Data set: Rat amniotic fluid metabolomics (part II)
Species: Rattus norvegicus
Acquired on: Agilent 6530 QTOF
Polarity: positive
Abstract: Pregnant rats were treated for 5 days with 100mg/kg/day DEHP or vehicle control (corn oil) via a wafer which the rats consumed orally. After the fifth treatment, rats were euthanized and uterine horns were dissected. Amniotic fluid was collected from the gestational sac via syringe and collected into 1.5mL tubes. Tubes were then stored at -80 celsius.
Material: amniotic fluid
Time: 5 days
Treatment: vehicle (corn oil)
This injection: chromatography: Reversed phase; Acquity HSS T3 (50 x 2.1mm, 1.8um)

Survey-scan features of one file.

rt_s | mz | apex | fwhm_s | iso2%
1414 | 455.318 | 3.0e3 | 3 | -
1414 | 304.261 | 3.0e3 | 41 | -
1414 | 319.201 | 2.5e3 | 20 | -
1414 | 295.196 | 3.5e3 | 31 | -
1414 | 658.475 | 2.5e3 | 6 | -
1414 | 182.632 | 2.2e3 | 4 | -
1415 | 340.358 | 1.2e4 | 3 | -
1415 | 669.466 | 5.9e3 | 6 | -
1415 | 135.926 | 4.7e3 | 41 | -
1415 | 182.972 | 4.4e3 | 109 | -
1415 | 210.169 | 2.8e3 | 3 | -
1415 | 531.816 | 5.8e3 | 3 | -
1415 | 878.729 | 5.4e3 | 30 | -
1416 | 453.334 | 7.0e3 | 12 | -
1416 | 169.986 | 6.5e3 | 99 | -
1416 | 144.976 | 5.5e3 | 19 | -
1416 | 100.962 | 2.9e3 | 68 | -
1416 | 351.257 | 2.7e3 | 2 | -
1416 | 675.545 | 1.1e4 | 4 | 15
1416 | 188.918 | 5.9e3 | 50 | -
1416 | 697.536 | 5.7e3 | 4 | -
1417 | 188.978 | 6.1e3 | 76 | -
1417 | 167.067 | 5.4e3 | 19 | -
1417 | 305.019 | 2.9e3 | 26 | -
1417 | 399.232 | 2.4e3 | 4 | -
1417 | 176.953 | 7.9e3 | 54 | -
1417 | 395.286 | 5.1e3 | 3 | -
1417 | 748.547 | 2.8e3 | 6 | -
1418 | 206.133 | 4.9e3 | 3 | -
1418 | 393.754 | 4.1e3 | 5 | -
1418 | 930.760 | 3.5e3 | 29 | -
1418 | 446.317 | 2.5e3 | 3 | -
1418 | 423.329 | 2.4e3 | 5 | -
1418 | 688.544 | 2.3e3 | 4 | -
1418 | 128.978 | 2.3e3 | 16 | -
1418 | 323.230 | 2.3e3 | 10 | -
1418 | 127.980 | 6.1e3 | 12 | -
1418 | 366.373 | 5.3e3 | 3 | -
1418 | 393.751 | 5.0e3 | 6 | -
1418 | 437.361 | 2.8e3 | 4 | -
